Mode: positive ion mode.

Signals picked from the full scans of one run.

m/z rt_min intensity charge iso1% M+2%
559.492 17.10 4.6e1 - - -
729.693 17.10 4.1e1 - - -
571.481 17.10 3.8e1 - - -
497.491 17.10 3.4e1 - - -
558.497 17.11 6.3e1 - - -
537.519 17.11 6.2e1 - - -
399.302 17.11 5.4e1 - - -
533.481 17.11 4.7e1 - - -
728.705 17.11 4.5e1 - - -
546.494 17.12 7.1e1 - - -
520.482 17.12 6.6e1 - - -
532.476 17.12 5.8e1 - - -
720.727 17.12 5.4e1 - - -
556.570 17.12 4.8e1 - - -
544.484 17.12 4.4e1 - - -
521.475 17.12 3.9e1 - - -
464.414 17.12 2.7e1 - - -
751.525 17.12 2.1e1 - - -
483.451 17.12 1.9e1 - - -
520.489 17.12 6.4e1 - - -
406.333 17.12 6.2e1 - - -
572.519 17.12 6.1e1 - - -
569.575 17.12 5.9e1 - - -
541.543 17.12 5.3e1 - - -
542.567 17.12 4.7e1 - - -
466.432 17.12 3.2e1 - - -
974.803 17.12 2.7e1 - - -
468.455 17.12 2.7e1 - - -
748.774 17.12 2.5e1 - - -
414.270 17.12 2.4e1 - - -
462.855 17.12 1.9e1 - - -
643.589 17.13 7.1e1 - - -
566.893 17.13 6.6e1 - - -
587.530 17.13 6.1e1 - - -
570.598 17.13 5.8e1 - - -
694.723 17.13 4.7e1 - - -
530.469 17.13 4.0e1 - - -
758.745 17.13 2.9e1 - - -
529.435 17.13 2.7e1 - - -
313.234 17.13 2.2e1 - - -
539.534 17.14 6.5e1 - - -
728.689 17.14 6.1e1 - - -
545.478 17.14 5.0e1 - - -
146.983 17.14 4.4e1 - - -
585.500 17.14 3.6e1 - - -
760.763 17.14 3.2e1 - - -
555.434 17.14 1.8e1 - - -
472.489 17.14 1.7e1 - - -
560.509 17.15 7.1e1 - - -
655.587 17.15 6.4e1 - - -
714.677 17.15 5.8e1 - - -
726.686 17.15 4.1e1 - - -
500.525 17.15 3.1e1 - - -
711.674 17.15 3.0e1 - - -
673.631 17.16 6.8e1 - - -
586.535 17.16 6.7e1 - - -
706.700 17.16 6.6e1 - - -
683.611 17.16 4.8e1 - - -
559.491 17.16 4.3e1 - - -
673.898 17.16 3.0e1 - - -
470.469 17.16 2.4e1 - - -
671.622 17.17 6.8e1 - - -
129.989 17.17 5.5e1 - - -
511.498 17.17 3.5e1 - - -
478.433 17.17 3.1e1 - - -
157.081 17.17 2.1e1 - - -
583.586 17.17 6.8e1 - - -
734.762 17.17 6.7e1 - - -
684.638 17.17 6.3e1 - - -
634.887 17.17 6.0e1 - - -
721.576 17.17 5.9e1 - - -
504.454 17.17 3.6e1 - - -
393.302 17.17 3.3e1 - - -
752.705 17.17 3.1e1 - - -
530.848 17.17 3.0e1 - - -
701.420 17.18 6.6e1 - - -
696.499 17.18 6.5e1 - - -
665.473 17.18 6.1e1 - - -
441.304 17.18 5.2e1 - - -
753.436 17.18 5.0e1 - - -
497.487 17.18 3.8e1 - - -
355.285 17.18 3.3e1 - - -
741.869 17.18 3.0e1 - - -
687.641 17.19 6.7e1 - - -
640.569 17.19 5.3e1 - - -
653.670 17.19 4.5e1 - - -
707.504 17.19 3.3e1 - - -
702.411 17.19 2.7e1 - - -
103.960 17.19 2.3e1 - - -
768.752 17.19 2.1e1 - - -
686.668 17.20 6.9e1 - - -
747.516 17.20 6.7e1 - - -
702.863 17.20 5.9e1 - - -
777.529 17.20 5.5e1 - - -
573.521 17.20 4.6e1 - - -
1348.890 17.20 4.5e1 - - -
1083.773 17.20 3.9e1 - - -
870.784 17.20 2.9e1 - - -
697.515 17.20 2.7e1 - - -
489.406 17.20 2.7e1 - - -
774.548 17.20 2.5e1 - - -
197.975 17.20 2.1e1 - - -
735.636 17.20 1.9e1 - - -
719.713 17.21 4.3e1 - - -
527.531 17.21 4.2e1 - - -
537.913 17.21 3.6e1 - - -
834.735 17.21 1.9e1 - - -
528.539 17.22 5.1e1 - - -
523.507 17.22 5.1e1 - - -
533.485 17.22 4.9e1 - - -
514.533 17.22 3.7e1 - - -
519.465 17.22 3.5e1 - - -
1042.794 17.22 2.2e1 - - -
411.357 17.22 1.5e1 - - -
693.682 17.22 5.4e1 - - -
655.592 17.22 5.1e1 - - -
494.466 17.22 4.3e1 - - -
744.741 17.22 3.5e1 - - -
393.305 17.22 3.5e1 - - -
514.523 17.22 3.3e1 - - -
495.470 17.22 2.8e1 - - -
508.495 17.23 6.7e1 - - -
532.486 17.23 6.1e1 - - -
570.589 17.23 5.9e1 - - -
484.489 17.23 4.7e1 - - -
575.405 17.23 3.8e1 - - -
385.289 17.23 2.7e1 - - -
557.580 17.23 2.3e1 - - -
700.650 17.24 7.1e1 1 72 -
520.489 17.24 6.0e1 - - -
718.710 17.24 5.6e1 - - -
532.473 17.24 5.2e1 - - -
401.935 17.24 3.8e1 - - -
527.547 17.24 3.6e1 - - -
492.454 17.24 3.0e1 - - -
471.336 17.24 2.0e1 - - -
481.442 17.24 1.8e1 - - -
512.519 17.25 7.3e1 - - -
728.699 17.25 5.4e1 - - -
498.505 17.25 4.8e1 - - -
640.677 17.25 3.5e1 - - -
500.517 17.25 3.4e1 - - -
738.687 17.25 3.2e1 - - -
478.442 17.25 2.4e1 - - -
782.749 17.25 2.1e1 - - -
378.340 17.25 1.6e1 - - -
675.662 17.26 6.6e1 - - -
601.541 17.26 6.4e1 - - -
551.534 17.26 6.3e1 - - -
802.780 17.26 5.2e1 - - -
557.476 17.26 3.1e1 - - -
462.866 17.26 2.1e1 - - -
841.787 17.26 1.7e1 - - -
706.716 17.27 6.9e1 - - -
689.665 17.27 5.9e1 - - -
571.490 17.27 4.7e1 - - -
667.685 17.27 4.4e1 - - -
570.475 17.27 4.0e1 - - -
480.453 17.27 3.8e1 - - -
515.352 17.27 1.3e1 - - -
170.101 17.27 1.3e1 - - -
720.725 17.28 5.5e1 - - -
699.650 17.28 5.0e1 - - -
741.885 17.28 3.5e1 - - -
834.719 17.28 2.1e1 - - -
654.592 17.28 7.0e1 - - -
521.484 17.28 3.9e1 - - -
486.505 17.28 2.8e1 - - -
698.649 17.29 5.6e1 - - -
413.274 17.29 5.5e1 - - -
533.471 17.29 4.3e1 - - -
544.477 17.29 4.2e1 - - -
744.712 17.29 4.1e1 - - -
673.877 17.29 3.2e1 - - -
493.454 17.29 3.1e1 - - -
736.542 17.29 2.0e1 - - -
512.510 17.30 6.8e1 - - -
734.773 17.30 6.0e1 - - -
572.514 17.30 5.7e1 - - -
701.675 17.30 4.9e1 - - -
545.478 17.30 4.5e1 - - -
521.476 17.30 4.4e1 - - -
575.400 17.30 4.3e1 - - -
542.564 17.30 4.3e1 1 34 -
355.284 17.30 4.3e1 - - -
906.818 17.30 3.2e1 - - -
513.506 17.30 3.2e1 - - -
945.835 17.30 2.5e1 - - -
554.428 17.30 2.2e1 - - -
197.975 17.30 1.9e1 - - -
700.670 17.31 6.2e1 - - -
584.615 17.31 5.4e1 - - -
555.571 17.31 5.1e1 - - -
441.310 17.31 5.1e1 - - -
506.469 17.31 4.8e1 - - -
667.588 17.31 3.8e1 - - -
511.497 17.31 3.6e1 - - -
727.670 17.31 3.2e1 - - -
452.419 17.31 2.1e1 - - -
700.660 17.32 7.1e1 - - -
770.850 17.32 6.2e1 - - -
535.491 17.32 4.8e1 - - -
429.307 17.32 2.4e1 - - -
684.209 17.32 2.2e1 - - -
136.023 17.32 1.8e1 - - -
102.091 17.32 1.8e1 - - -
556.583 17.33 4.9e1 - - -
766.710 17.33 2.9e1 - - -
714.682 17.33 6.3e1 - - -
469.924 17.33 5.7e1 - - -
625.656 17.33 4.3e1 - - -
586.528 17.34 5.8e1 - - -
726.672 17.34 3.9e1 - - -
530.836 17.34 3.1e1 - - -
906.837 17.34 3.1e1 - - -
798.747 17.34 1.8e1 - - -
508.483 17.35 6.5e1 - - -
535.498 17.35 5.3e1 - - -
406.327 17.35 4.1e1 - - -
490.438 17.35 3.5e1 - - -
470.465 17.35 2.7e1 - - -
452.406 17.35 1.6e1 - - -
448.385 17.35 1.3e1 - - -
657.601 17.36 7.0e1 - - -
634.880 17.36 6.7e1 - - -
597.603 17.36 6.3e1 - - -
498.496 17.36 5.0e1 1 49 -
495.466 17.36 3.1e1 - - -
687.469 17.36 2.6e1 - - -
147.938 17.36 2.1e1 - - -
684.629 17.37 6.3e1 - - -
613.543 17.37 4.7e1 - - -
478.435 17.37 3.4e1 - - -
438.389 17.37 2.0e1 - - -
407.331 17.37 1.9e1 - - -
629.573 17.38 7.2e1 - - -
599.532 17.38 5.0e1 - - -
669.596 17.38 4.6e1 - - -
612.526 17.38 3.8e1 - - -
557.466 17.38 3.5e1 - - -
742.714 17.38 3.5e1 - - -
654.604 17.39 6.2e1 - - -
549.517 17.39 5.6e1 - - -
523.493 17.39 4.9e1 - - -
511.507 17.39 4.1e1 - - -
492.452 17.39 3.8e1 - - -
605.895 17.39 3.5e1 - - -
468.453 17.39 2.8e1 - - -
507.458 17.39 2.7e1 - - -
341.267 17.39 2.4e1 - - -
440.422 17.39 1.8e1 - - -
625.638 17.39 5.4e1 - - -
557.584 17.39 2.1e1 - - -
304.975 17.39 2.1e1 - - -
586.540 17.40 6.2e1 - - -
518.465 17.40 5.1e1 - - -
689.665 17.40 5.1e1 - - -
598.522 17.40 4.8e1 - - -
528.542 17.40 3.4e1 - - -
503.423 17.40 2.6e1 - - -
751.524 17.40 1.9e1 - - -
587.527 17.41 5.8e1 - - -
509.492 17.41 3.4e1 - - -
821.602 17.41 2.9e1 - - -
585.615 17.41 2.3e1 - - -
750.528 17.41 1.9e1 - - -
149.931 17.41 1.8e1 - - -
665.676 17.42 7.0e1 - - -
692.703 17.42 6.9e1 - - -
716.692 17.42 6.6e1 - - -
558.493 17.42 6.2e1 - - -
770.835 17.42 5.9e1 - - -
655.601 17.42 5.6e1 - - -
679.690 17.42 5.1e1 - - -
523.501 17.42 4.5e1 - - -
537.920 17.42 3.4e1 - - -
713.677 17.42 3.0e1 - - -
197.975 17.42 2.4e1 - - -
1042.791 17.42 2.0e1 - - -
553.542 17.43 6.2e1 - - -
487.371 17.43 5.4e1 - - -
715.669 17.43 3.7e1 - - -
605.914 17.43 3.7e1 - - -
504.451 17.43 3.5e1 - - -
493.446 17.43 2.7e1 - - -
500.528 17.43 2.6e1 - - -
746.759 17.43 2.5e1 - - -
313.235 17.43 2.2e1 - - -
551.538 17.44 7.0e1 - - -
706.710 17.44 6.8e1 - - -
549.509 17.44 5.9e1 - - -
494.466 17.44 5.7e1 - - -
573.503 17.44 5.3e1 - - -
542.561 17.44 4.4e1 - - -
570.490 17.44 3.9e1 - - -
742.699 17.44 3.3e1 1 71 -
491.433 17.44 2.5e1 - - -
783.744 17.44 2.1e1 - - -
543.437 17.44 2.1e1 - - -
586.532 17.44 6.3e1 - - -
700.669 17.44 6.1e1 - - -
685.629 17.44 4.8e1 - - -
401.936 17.44 4.4e1 - - -
752.692 17.44 3.1e1 - - -
759.721 17.44 2.6e1 - - -
470.469 17.44 2.5e1 - - -
520.489 17.45 6.2e1 - - -
496.483 17.45 6.0e1 - - -
506.468 17.45 5.3e1 - - -
530.474 17.45 3.1e1 - - -
186.148 17.45 2.3e1 - - -
571.600 17.45 2.3e1 - - -
243.946 17.45 1.6e1 - - -
615.557 17.46 6.5e1 - - -
496.479 17.46 6.5e1 - - -
535.502 17.46 4.7e1 - - -
799.695 17.46 1.7e1 - - -
217.105 17.46 1.6e1 - - -
641.578 17.47 5.6e1 - - -
413.276 17.47 5.5e1 - - -
695.687 17.47 4.4e1 - - -
484.490 17.47 3.7e1 - - -
511.502 17.47 3.6e1 - - -
326.882 17.47 3.0e1 - - -
471.333 17.47 1.7e1 - - -
656.600 17.48 6.7e1 - - -
699.636 17.48 5.8e1 - - -
525.516 17.48 5.2e1 - - -
406.335 17.48 4.5e1 - - -
906.815 17.48 4.2e1 - - -
809.851 17.48 3.1e1 - - -
532.485 17.49 5.4e1 - - -
573.517 17.49 5.3e1 - - -
701.648 17.49 5.0e1 - - -
464.426 17.49 2.0e1 - - -
553.552 17.50 6.8e1 - - -
698.658 17.50 6.7e1 - - -
539.528 17.50 6.5e1 - - -
720.719 17.50 5.7e1 - - -
570.588 17.50 4.7e1 - - -
726.687 17.50 4.1e1 - - -
938.777 17.50 3.4e1 - - -
499.500 17.50 3.1e1 - - -
689.520 17.50 2.5e1 - - -
149.934 17.50 2.0e1 - - -
746.737 17.50 4.4e1 - - -
744.725 17.50 4.4e1 - - -
509.487 17.50 3.8e1 - - -
731.686 17.50 3.4e1 - - -
597.512 17.50 3.2e1 - - -
483.476 17.50 2.5e1 - - -
547.495 17.51 5.0e1 - - -
758.740 17.51 3.8e1 - - -
504.450 17.51 2.9e1 - - -
529.447 17.51 2.6e1 - - -
737.570 17.51 1.6e1 - - -
756.717 17.52 4.0e1 - - -
514.524 17.52 3.6e1 - - -
742.713 17.52 3.3e1 - - -
468.453 17.52 3.0e1 - - -
513.508 17.52 2.8e1 - - -
505.450 17.52 2.7e1 - - -
450.409 17.52 2.2e1 - - -
454.436 17.52 2.0e1 - - -
498.505 17.53 5.4e1 - - -
521.483 17.53 4.6e1 - - -
506.475 17.53 4.5e1 - - -
441.309 17.53 2.9e1 - - -
481.451 17.53 2.5e1 - - -
520.482 17.54 6.7e1 - - -
587.524 17.54 5.3e1 - - -
556.569 17.54 5.1e1 - - -
746.722 17.54 4.6e1 - - -
541.554 17.54 4.2e1 - - -
697.644 17.54 3.7e1 - - -
841.802 17.54 2.7e1 - - -
147.930 17.54 2.0e1 - - -
673.640 17.55 7.0e1 - - -
508.484 17.55 7.0e1 - - -
699.622 17.55 5.0e1 - - -
537.910 17.55 4.7e1 - - -
406.329 17.55 4.3e1 - - -
667.700 17.55 3.4e1 - - -
534.499 17.55 7.2e1 - - -
643.593 17.55 6.3e1 - - -
512.515 17.55 6.2e1 - - -
703.667 17.55 4.3e1 - - -
511.513 17.55 2.7e1 - - -
501.403 17.55 2.5e1 - - -
313.235 17.55 2.1e1 - - -
702.688 17.56 7.0e1 - - -
706.703 17.56 6.9e1 - - -
708.699 17.56 6.0e1 - - -
533.479 17.56 4.5e1 - - -
506.460 17.56 4.4e1 - - -
760.756 17.56 3.7e1 - - -
425.364 17.56 1.9e1 - - -
663.652 17.57 7.0e1 - - -
575.528 17.57 6.6e1 - - -
687.646 17.57 6.1e1 - - -
